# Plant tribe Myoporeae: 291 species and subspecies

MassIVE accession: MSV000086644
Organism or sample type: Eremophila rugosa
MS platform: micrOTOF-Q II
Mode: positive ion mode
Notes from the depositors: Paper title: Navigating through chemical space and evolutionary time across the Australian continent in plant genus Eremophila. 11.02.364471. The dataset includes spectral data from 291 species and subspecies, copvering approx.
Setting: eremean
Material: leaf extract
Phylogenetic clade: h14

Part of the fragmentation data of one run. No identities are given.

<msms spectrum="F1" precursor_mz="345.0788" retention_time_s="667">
<mzs>331.0787 330.0727 313.0703 312.0627 284.0649</mzs>
<intensities>180 999 41 220 122</intensities>
</msms>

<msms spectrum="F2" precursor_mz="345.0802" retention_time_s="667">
<mzs>331.0764 330.0735 313.0644 312.0629 284.0667</mzs>
<intensities>203 999 49 252 110</intensities>
</msms>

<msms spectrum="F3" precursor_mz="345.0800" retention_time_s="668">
<mzs>331.0755 330.0736 312.0628 284.0677</mzs>
<intensities>178 999 232 91</intensities>
</msms>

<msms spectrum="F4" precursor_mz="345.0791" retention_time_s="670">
<mzs>331.0778 330.0735 313.0639 312.0630 284.0672 265.1551</mzs>
<intensities>152 999 52 256 103 50</intensities>
</msms>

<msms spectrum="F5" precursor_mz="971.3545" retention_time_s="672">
<mzs>484.2345 483.2400 465.2373 360.1140 359.1138 341.1010 326.0922 325.0909 309.0977 163.0408</mzs>
<intensities>169 228 145 169 999 125 140 809 130 360</intensities>
</msms>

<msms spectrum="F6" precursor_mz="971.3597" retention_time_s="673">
<mzs>484.2397 483.2358 465.2350 360.1194 359.1099 341.1009 326.0941 325.0938 309.1049 163.0401</mzs>
<intensities>81 169 84 225 999 108 102 619 86 284</intensities>
</msms>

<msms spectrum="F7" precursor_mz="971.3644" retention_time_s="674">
<mzs>484.2422 483.2358 465.2247 360.1161 359.1145 341.1081 326.0932 325.0920 309.0962 163.0423</mzs>
<intensities>66 293 124 213 999 116 185 886 67 306</intensities>
</msms>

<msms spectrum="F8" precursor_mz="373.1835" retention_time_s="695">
<mzs>300.1345 299.1264 258.1261 257.1167 240.1122 239.1102 229.0850 215.0642 185.1079 171.0784</mzs>
<intensities>86 464 127 999 137 440 86 117 66 160</intensities>
</msms>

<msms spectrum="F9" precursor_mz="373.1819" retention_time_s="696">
<mzs>300.1363 299.1315 295.1747 258.1271 257.1155 239.1049 229.0856 215.0746 213.1286 171.0792</mzs>
<intensities>100 368 100 118 999 559 62 107 60 201</intensities>
</msms>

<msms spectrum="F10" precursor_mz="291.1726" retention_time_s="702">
<mzs>217.0849 203.0718 189.0900 189.0576 187.1086 175.0760 173.1013 161.0929 159.0760 147.0802</mzs>
<intensities>999 271 476 291 321 466 414 335 265 209</intensities>
</msms>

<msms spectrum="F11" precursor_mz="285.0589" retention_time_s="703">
<mzs>270.0490 242.0609 241.1683 211.1438 211.1065 195.1018 185.0900 175.1073 173.0947 160.0863</mzs>
<intensities>999 378 401 389 726 383 656 790 569 366</intensities>
</msms>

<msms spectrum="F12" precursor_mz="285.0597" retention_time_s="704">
<mzs>271.0582 270.0556 242.0607 241.1528 227.1425 186.0993 185.0956 175.1113 173.0945 159.0823</mzs>
<intensities>498 898 479 638 453 427 783 999 624 431</intensities>
</msms>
